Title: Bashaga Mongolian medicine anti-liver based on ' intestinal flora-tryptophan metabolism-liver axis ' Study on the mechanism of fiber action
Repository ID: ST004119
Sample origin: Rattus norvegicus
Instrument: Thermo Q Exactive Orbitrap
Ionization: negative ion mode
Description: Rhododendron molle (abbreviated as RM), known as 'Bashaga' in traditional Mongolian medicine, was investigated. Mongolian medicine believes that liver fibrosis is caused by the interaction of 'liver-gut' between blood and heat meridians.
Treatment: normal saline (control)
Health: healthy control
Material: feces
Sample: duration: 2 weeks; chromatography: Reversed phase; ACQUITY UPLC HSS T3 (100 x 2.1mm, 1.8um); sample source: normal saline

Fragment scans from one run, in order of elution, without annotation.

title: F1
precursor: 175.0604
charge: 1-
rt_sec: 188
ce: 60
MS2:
84.882(74)
85.064(97)
99.924(77)
118.965(100)
126.893(57)
//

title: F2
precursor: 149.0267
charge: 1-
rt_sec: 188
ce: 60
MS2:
56.074(55)
59.494(63)
68.718(64)
73.374(55)
83.374(57)
91.560(61)
92.340(100)
92.345(78)
139.592(86)
140.208(63)
//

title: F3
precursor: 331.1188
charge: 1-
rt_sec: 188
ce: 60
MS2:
57.033(14)
79.956(53)
80.964(16)
81.033(100)
93.034(18)
122.036(30)
137.139(13)
147.044(16)
//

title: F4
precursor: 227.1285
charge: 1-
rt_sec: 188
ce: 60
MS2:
56.259(46)
58.490(42)
79.956(100)
88.586(51)
92.343(74)
96.043(54)
97.415(50)
160.040(72)
172.542(60)
201.636(54)
//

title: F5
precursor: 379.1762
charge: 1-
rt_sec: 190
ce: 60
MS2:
59.012(40)
61.987(100)
73.028(68)
79.956(42)
80.964(55)
259.923(45)
271.771(42)
//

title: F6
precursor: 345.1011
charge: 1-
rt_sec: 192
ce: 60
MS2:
61.987(10)
79.956(100)
80.964(84)
96.958(10)
264.828(9)
302.669(10)
//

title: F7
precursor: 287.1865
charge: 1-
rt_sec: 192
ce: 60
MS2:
69.033(14)
71.049(13)
79.956(37)
80.964(100)
95.049(16)
97.065(21)
123.080(11)
139.075(13)
239.164(14)
287.186(13)
//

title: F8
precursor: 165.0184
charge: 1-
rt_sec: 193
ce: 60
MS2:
50.981(7)
61.987(35)
77.038(18)
121.028(100)
//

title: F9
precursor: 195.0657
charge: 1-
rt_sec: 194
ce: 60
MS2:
59.012(6)
61.987(5)
81.033(100)
82.036(4)
91.054(4)
93.033(3)
103.919(17)
116.049(3)
123.044(6)
135.044(3)
//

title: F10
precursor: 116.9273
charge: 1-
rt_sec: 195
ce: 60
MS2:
99.924(100)
100.925(9)
116.927(14)
//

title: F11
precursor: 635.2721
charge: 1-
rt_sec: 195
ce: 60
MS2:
79.956(33)
118.065(35)
120.080(100)
122.059(31)
140.070(26)
143.978(27)
237.103(52)
251.120(31)
414.965(26)
442.132(25)
//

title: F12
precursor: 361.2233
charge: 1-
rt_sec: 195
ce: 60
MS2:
55.017(12)
57.033(57)
61.987(100)
76.042(10)
79.956(84)
80.964(68)
81.033(22)
83.049(52)
327.365(14)
//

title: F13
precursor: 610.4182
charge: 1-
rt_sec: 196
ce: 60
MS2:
110.917(94)
444.027(88)
452.008(100)
491.973(88)
513.672(92)
525.784(86)
//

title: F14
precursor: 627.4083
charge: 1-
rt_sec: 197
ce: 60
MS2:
61.987(100)
//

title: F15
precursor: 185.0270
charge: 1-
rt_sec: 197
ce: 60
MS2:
79.956(100)
119.049(3)
121.065(13)
185.027(5)
//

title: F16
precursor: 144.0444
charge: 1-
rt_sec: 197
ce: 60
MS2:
116.049(68)
117.053(5)
144.044(100)
//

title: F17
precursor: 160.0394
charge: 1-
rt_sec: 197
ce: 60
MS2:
61.987(17)
79.876(2)
89.038(13)
95.049(3)
104.049(16)
131.037(45)
132.045(17)
142.029(3)
158.023(3)
160.039(100)
//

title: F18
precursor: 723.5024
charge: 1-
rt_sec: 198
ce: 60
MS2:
58.028(100)
82.065(47)
112.076(63)
129.102(69)
191.935(40)
635.551(52)
677.496(72)
//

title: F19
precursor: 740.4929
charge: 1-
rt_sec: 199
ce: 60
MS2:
61.987(100)
//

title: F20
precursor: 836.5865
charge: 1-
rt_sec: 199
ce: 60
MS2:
112.075(100)
123.984(73)
130.086(74)
382.982(72)
546.038(80)
649.525(66)
808.128(73)
//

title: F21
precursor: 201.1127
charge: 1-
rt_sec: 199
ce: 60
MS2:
57.033(83)
125.070(85)
184.005(100)
//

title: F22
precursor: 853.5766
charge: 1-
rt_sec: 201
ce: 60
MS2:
61.987(100)
//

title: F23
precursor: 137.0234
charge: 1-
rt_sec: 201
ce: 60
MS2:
65.038(12)
80.887(3)
93.033(100)
94.037(4)
129.059(3)
135.044(4)
//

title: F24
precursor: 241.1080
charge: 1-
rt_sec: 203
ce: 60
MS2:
59.012(100)
61.987(4)
81.033(13)
83.049(17)
103.919(30)
109.988(3)
135.081(20)
181.085(3)
202.103(3)
231.180(4)
//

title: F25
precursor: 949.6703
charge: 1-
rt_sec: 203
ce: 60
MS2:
112.076(100)
149.136(82)
163.181(80)
315.927(86)
356.845(81)
//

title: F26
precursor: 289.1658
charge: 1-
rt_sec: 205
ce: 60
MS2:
59.012(8)
79.956(53)
80.964(33)
81.033(6)
90.106(5)
96.959(100)
132.904(5)
144.044(19)
228.090(5)
243.016(5)
//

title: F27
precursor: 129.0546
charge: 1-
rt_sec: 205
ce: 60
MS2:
61.987(17)
68.839(19)
70.478(19)
79.116(17)
80.925(16)
92.344(100)
93.480(21)
113.334(17)
116.463(18)
120.467(16)
//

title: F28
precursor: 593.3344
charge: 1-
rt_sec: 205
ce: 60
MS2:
59.012(100)
94.065(21)
120.081(42)
122.024(17)
124.076(43)
127.159(18)
133.901(15)
134.096(28)
539.947(18)
//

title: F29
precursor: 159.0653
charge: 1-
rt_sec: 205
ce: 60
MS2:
56.022(9)
61.987(100)
95.883(14)
111.931(11)
115.075(69)
//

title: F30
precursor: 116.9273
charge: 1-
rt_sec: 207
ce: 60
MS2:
99.924(100)
100.925(10)
116.927(16)
//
